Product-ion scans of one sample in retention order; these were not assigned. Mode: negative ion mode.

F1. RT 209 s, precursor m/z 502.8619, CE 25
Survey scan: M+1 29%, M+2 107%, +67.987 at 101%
peak,peak_mz,int
1,75.881,76
2,138.856,84
3,166.887,73
4,174.955,512
5,298.881,85
6,304.914,999
7,434.872,111

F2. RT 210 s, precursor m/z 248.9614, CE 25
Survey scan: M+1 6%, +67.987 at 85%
peak,peak_mz,int
1,112.985,999
2,180.912,153
3,180.923,70

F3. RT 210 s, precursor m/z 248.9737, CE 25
peak,peak_mz,int
1,112.985,901
2,180.912,154
3,180.924,68
4,248.974,999

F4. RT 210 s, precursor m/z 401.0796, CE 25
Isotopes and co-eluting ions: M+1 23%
peak,peak_mz,int
1,112.985,999
2,174.957,187
3,180.973,230
4,248.909,210
5,264.878,164
6,264.940,191
7,282.962,156
8,313.100,308
9,331.112,705
10,357.088,719

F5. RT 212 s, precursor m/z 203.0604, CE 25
peak,peak_mz,int
1,114.938,79
2,118.966,85
3,156.999,45
4,158.997,42
5,161.013,999
6,203.060,225

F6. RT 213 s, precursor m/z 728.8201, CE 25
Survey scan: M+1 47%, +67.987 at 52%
peak,peak_mz,int
1,112.985,716
2,137.965,373
3,174.956,607
4,194.813,366
5,217.954,450
6,304.914,999
7,340.808,391
8,347.752,350

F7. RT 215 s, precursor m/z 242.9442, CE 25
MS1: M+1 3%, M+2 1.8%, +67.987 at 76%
peak,peak_mz,int
1,146.961,254
2,174.956,999

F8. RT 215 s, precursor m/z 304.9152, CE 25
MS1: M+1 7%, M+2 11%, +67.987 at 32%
peak,peak_mz,int
1,146.961,168
2,174.956,999

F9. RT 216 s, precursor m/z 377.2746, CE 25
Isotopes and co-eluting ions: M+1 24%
peak,peak_mz,int
1,104.953,174
2,157.028,69
3,174.956,157
4,178.947,62
5,213.896,251
6,315.816,80
7,377.275,999

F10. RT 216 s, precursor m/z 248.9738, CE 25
peak,peak_mz,int
1,112.985,999
2,180.912,129
3,180.923,94
4,248.974,879

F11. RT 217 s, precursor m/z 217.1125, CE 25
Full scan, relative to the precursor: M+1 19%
peak,peak_mz,int
1,96.960,184
2,115.920,178
3,127.870,251
4,133.018,123
5,146.961,388
6,148.949,259
7,148.958,236
8,159.860,245
9,175.065,999
10,217.112,227

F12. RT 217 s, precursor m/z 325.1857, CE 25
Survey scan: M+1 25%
peak,peak_mz,int
1,114.947,42
2,126.904,42
3,144.903,50
4,146.961,66
5,174.956,117
6,188.949,74
7,189.008,274
8,296.872,46
9,325.184,999

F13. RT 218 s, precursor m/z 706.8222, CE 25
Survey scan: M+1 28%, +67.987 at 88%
peak,peak_mz,int
1,112.985,316
2,127.154,156
3,174.956,245
4,215.033,438
5,304.916,999
6,434.873,624
7,582.954,179

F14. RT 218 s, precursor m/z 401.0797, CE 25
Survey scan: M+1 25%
peak,peak_mz,int
1,112.985,999
2,130.005,151
3,174.957,168
4,180.972,177
5,248.907,207
6,264.874,173
7,264.936,241
8,313.099,345
9,331.112,706
10,357.088,745

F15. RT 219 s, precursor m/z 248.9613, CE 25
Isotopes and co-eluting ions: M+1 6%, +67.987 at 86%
peak,peak_mz,int
1,112.985,999
2,180.912,133
3,180.923,85

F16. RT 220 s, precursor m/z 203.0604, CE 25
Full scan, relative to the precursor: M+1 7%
peak,peak_mz,int
1,114.938,79
2,118.965,93
3,156.999,81
4,158.997,42
5,161.013,999
6,203.060,244

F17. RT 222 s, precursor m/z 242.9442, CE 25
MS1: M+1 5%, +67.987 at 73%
peak,peak_mz,int
1,146.961,260
2,174.956,999

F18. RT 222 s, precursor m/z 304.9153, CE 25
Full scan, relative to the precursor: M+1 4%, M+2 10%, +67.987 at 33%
peak,peak_mz,int
1,146.961,182
2,174.956,999

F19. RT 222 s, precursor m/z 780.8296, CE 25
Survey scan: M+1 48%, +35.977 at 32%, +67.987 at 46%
peak,peak_mz,int
1,81.046,154
2,83.880,147
3,112.985,267
4,134.009,174
5,304.915,999
6,564.113,172

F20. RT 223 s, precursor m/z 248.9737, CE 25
peak,peak_mz,int
1,112.985,999
2,180.912,141
3,180.924,77
4,248.974,999

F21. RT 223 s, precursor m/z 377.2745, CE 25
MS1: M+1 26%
peak,peak_mz,int
1,104.953,133
2,174.956,162
3,214.099,169
4,357.655,56
5,377.274,999

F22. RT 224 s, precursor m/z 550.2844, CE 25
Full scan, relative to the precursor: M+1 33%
peak,peak_mz,int
1,96.959,109
2,112.985,99
3,199.999,81
4,216.136,96
5,278.916,837
6,335.872,85
7,346.905,190
8,414.893,122
9,465.306,999
10,550.280,608

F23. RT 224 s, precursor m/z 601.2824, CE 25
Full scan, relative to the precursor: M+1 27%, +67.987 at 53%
peak,peak_mz,int
1,99.034,59
2,120.894,69
3,174.956,85
4,176.808,68
5,301.942,152
6,465.305,999
7,507.296,112
8,533.297,260

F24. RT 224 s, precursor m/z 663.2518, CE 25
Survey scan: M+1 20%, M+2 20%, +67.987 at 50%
peak,peak_mz,int
1,112.985,128
2,174.956,306
3,465.307,252
4,595.265,999

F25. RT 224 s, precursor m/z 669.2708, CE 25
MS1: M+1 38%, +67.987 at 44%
peak,peak_mz,int
1,112.985,144
2,174.956,105
3,212.823,84
4,465.307,999
5,521.219,78
6,533.292,281

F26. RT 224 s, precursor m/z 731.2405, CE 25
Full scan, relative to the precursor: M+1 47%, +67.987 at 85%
peak,peak_mz,int
1,112.985,258
2,151.959,163
3,162.841,169
4,174.956,737
5,191.220,157
6,213.760,406
7,410.720,199
8,595.263,999

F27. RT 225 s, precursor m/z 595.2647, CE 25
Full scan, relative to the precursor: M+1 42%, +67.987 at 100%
peak,peak_mz,int
1,95.949,40
2,112.985,45
3,174.956,47
4,180.912,97
5,274.343,47
6,379.876,45
7,427.810,43
8,465.306,518
9,595.265,999

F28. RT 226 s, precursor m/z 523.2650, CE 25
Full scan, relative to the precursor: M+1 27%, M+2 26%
peak,peak_mz,int
1,112.985,86
2,174.957,108
3,278.918,70
4,315.841,71
5,338.080,90
6,465.306,999
7,523.264,663

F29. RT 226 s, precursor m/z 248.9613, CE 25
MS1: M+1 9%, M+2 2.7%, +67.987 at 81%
peak,peak_mz,int
1,112.985,999
2,180.912,132
3,180.923,87

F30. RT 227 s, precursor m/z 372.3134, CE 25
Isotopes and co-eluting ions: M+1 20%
peak,peak_mz,int
1,174.956,999
2,235.926,45
3,304.915,532

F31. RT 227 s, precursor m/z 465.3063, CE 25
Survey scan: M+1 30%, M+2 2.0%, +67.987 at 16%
peak,peak_mz,int
1,96.959,96
2,465.306,999

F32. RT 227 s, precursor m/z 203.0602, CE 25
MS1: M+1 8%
peak,peak_mz,int
1,114.938,72
2,118.966,91
3,156.999,60
4,161.013,999
5,203.060,225

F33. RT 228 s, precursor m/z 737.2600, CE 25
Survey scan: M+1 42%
peak,peak_mz,int
1,102.957,167
2,112.985,408
3,133.993,139
4,201.194,139
5,301.949,174
6,465.305,999
7,466.930,159
8,533.292,533

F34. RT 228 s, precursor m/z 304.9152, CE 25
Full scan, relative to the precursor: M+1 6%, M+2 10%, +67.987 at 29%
peak,peak_mz,int
1,146.961,173
2,174.956,999
3,304.915,41

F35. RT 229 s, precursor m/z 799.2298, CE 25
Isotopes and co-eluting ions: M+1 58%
peak,peak_mz,int
1,120.114,216
2,174.956,664
3,187.234,204
4,191.807,219
5,214.765,505
6,242.944,248
7,277.957,220
8,595.263,999
9,665.076,217

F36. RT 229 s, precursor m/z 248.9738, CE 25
peak,peak_mz,int
1,112.985,999
2,180.912,174
3,180.924,74
4,248.974,985

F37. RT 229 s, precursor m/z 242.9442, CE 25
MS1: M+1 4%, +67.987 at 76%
peak,peak_mz,int
1,146.961,253
2,174.956,999

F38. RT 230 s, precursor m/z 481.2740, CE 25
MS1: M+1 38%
peak,peak_mz,int
1,162.046,180
2,203.071,177
3,265.894,169
4,276.916,294
5,277.126,158
6,335.309,254
7,379.299,999
8,413.288,432

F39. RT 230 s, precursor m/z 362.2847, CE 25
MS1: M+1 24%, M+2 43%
peak,peak_mz,int
1,158.978,999
2,164.927,465
3,174.956,217
4,226.966,324
5,250.897,148
6,261.758,139
7,294.889,269
8,343.867,130

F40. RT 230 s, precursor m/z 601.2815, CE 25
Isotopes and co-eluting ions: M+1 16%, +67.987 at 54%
peak,peak_mz,int
1,150.118,72
2,465.306,999
3,507.294,103
4,533.298,216

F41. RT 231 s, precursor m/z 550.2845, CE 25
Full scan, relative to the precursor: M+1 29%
peak,peak_mz,int
1,87.078,79
2,96.960,109
3,278.915,999
4,346.903,255
5,465.306,989
6,550.285,669

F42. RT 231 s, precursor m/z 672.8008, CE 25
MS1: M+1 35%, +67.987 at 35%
peak,peak_mz,int
1,92.054,433
2,112.985,999
3,204.089,444
4,215.163,981
5,316.894,551
6,400.849,769
7,468.842,518
8,541.161,481
9,570.444,460
10,645.726,433

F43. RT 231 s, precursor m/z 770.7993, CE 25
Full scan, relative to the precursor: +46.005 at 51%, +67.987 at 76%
peak,peak_mz,int
1,112.985,999
2,143.014,540
3,174.956,589
4,217.961,702
5,495.050,662

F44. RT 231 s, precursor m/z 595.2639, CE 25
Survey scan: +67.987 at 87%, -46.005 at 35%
peak,peak_mz,int
1,96.959,67
2,112.985,76
3,179.949,61
4,214.180,169
5,465.308,448
6,595.265,999

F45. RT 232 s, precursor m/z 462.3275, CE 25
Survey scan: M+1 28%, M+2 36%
peak,peak_mz,int
1,126.002,40
2,148.142,49
3,174.956,138
4,190.929,106
5,214.086,89
6,214.109,66
7,230.169,47
8,323.135,42
9,462.327,999

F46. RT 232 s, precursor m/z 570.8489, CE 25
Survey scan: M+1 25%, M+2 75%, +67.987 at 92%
peak,peak_mz,int
1,92.095,81
2,174.956,435
3,304.915,999
4,434.873,440

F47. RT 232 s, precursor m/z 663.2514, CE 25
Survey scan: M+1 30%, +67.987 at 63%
peak,peak_mz,int
1,82.978,136
2,102.956,214
3,112.985,311
4,174.955,294
5,465.308,180
6,595.264,999

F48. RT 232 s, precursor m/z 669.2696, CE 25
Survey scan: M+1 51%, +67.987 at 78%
peak,peak_mz,int
1,102.956,187
2,112.984,325
3,147.853,139
4,174.957,176
5,214.020,315
6,214.040,150
7,336.674,164
8,465.306,999
9,500.436,161
10,533.294,286

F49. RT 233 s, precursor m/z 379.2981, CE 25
peak,peak_mz,int
1,146.961,59
2,174.956,999
3,242.944,155
4,335.308,69

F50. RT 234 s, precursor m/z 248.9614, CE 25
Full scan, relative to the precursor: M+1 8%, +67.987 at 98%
peak,peak_mz,int
1,112.985,999
2,180.912,155
3,180.924,80

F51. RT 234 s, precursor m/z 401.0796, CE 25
peak,peak_mz,int
1,112.985,999
2,180.972,155
3,248.905,170
4,264.937,217
5,293.210,117
6,313.099,255
7,331.110,604
8,333.005,180
9,357.090,473
10,365.651,126

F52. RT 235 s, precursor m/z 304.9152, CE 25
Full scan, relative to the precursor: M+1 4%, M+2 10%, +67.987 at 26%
peak,peak_mz,int
1,146.961,167
2,174.956,999

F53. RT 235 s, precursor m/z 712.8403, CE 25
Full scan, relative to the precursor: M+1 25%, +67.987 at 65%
peak,peak_mz,int
1,110.968,101
2,112.985,222
3,172.044,78
4,174.956,178
5,215.976,203
6,304.915,999
7,372.907,220
8,526.978,96
9,669.241,107

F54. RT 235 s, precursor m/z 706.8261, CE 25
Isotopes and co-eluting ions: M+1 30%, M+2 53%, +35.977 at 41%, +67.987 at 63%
peak,peak_mz,int
1,112.985,421
2,174.956,292
3,200.993,176
4,304.916,769
5,359.306,175
6,434.874,999

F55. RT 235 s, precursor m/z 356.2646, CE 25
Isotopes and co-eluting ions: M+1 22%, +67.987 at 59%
peak,peak_mz,int
1,108.987,191
2,112.985,462
3,115.920,196
4,149.101,182
5,158.978,299
6,174.956,999
7,175.892,185
8,217.960,283
9,250.106,234
10,288.937,704

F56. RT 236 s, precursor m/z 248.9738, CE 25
peak,peak_mz,int
1,112.985,936
2,180.912,140
3,180.924,79
4,248.974,999

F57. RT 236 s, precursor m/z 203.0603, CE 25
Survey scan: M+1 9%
peak,peak_mz,int
1,114.938,92
2,118.966,90
3,156.999,83
4,158.997,52
5,161.013,999
6,203.060,251

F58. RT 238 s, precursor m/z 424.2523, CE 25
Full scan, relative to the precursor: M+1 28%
peak,peak_mz,int
1,100.967,365
2,103.057,328
3,112.985,378
4,174.956,999
5,214.101,382
6,216.128,573
7,278.913,341
8,288.937,662
9,293.826,349

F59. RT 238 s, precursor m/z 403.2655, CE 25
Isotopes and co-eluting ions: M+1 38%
peak,peak_mz,int
1,89.057,54
2,112.985,99
3,152.059,58
4,154.934,101
5,198.922,120
6,213.806,202
7,270.966,65
8,403.265,999

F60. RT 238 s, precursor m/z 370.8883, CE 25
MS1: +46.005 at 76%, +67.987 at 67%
peak,peak_mz,int
1,166.924,999
2,174.956,531
3,234.915,221
4,332.319,147

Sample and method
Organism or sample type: Homo sapiens
Instrument: ABI Sciex 6600 TripleTOF
Study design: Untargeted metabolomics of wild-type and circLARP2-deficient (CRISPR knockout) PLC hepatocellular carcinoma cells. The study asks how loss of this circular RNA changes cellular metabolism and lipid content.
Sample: strain: PLC/PRF/5 (PLC) hepatocellular carcinoma cell line; genotype: wild type; material: Cultured cells; chromatography: HILIC; ACQUITY UPLC BEH Amide (100 x 2.1mm,1.7um)
Title: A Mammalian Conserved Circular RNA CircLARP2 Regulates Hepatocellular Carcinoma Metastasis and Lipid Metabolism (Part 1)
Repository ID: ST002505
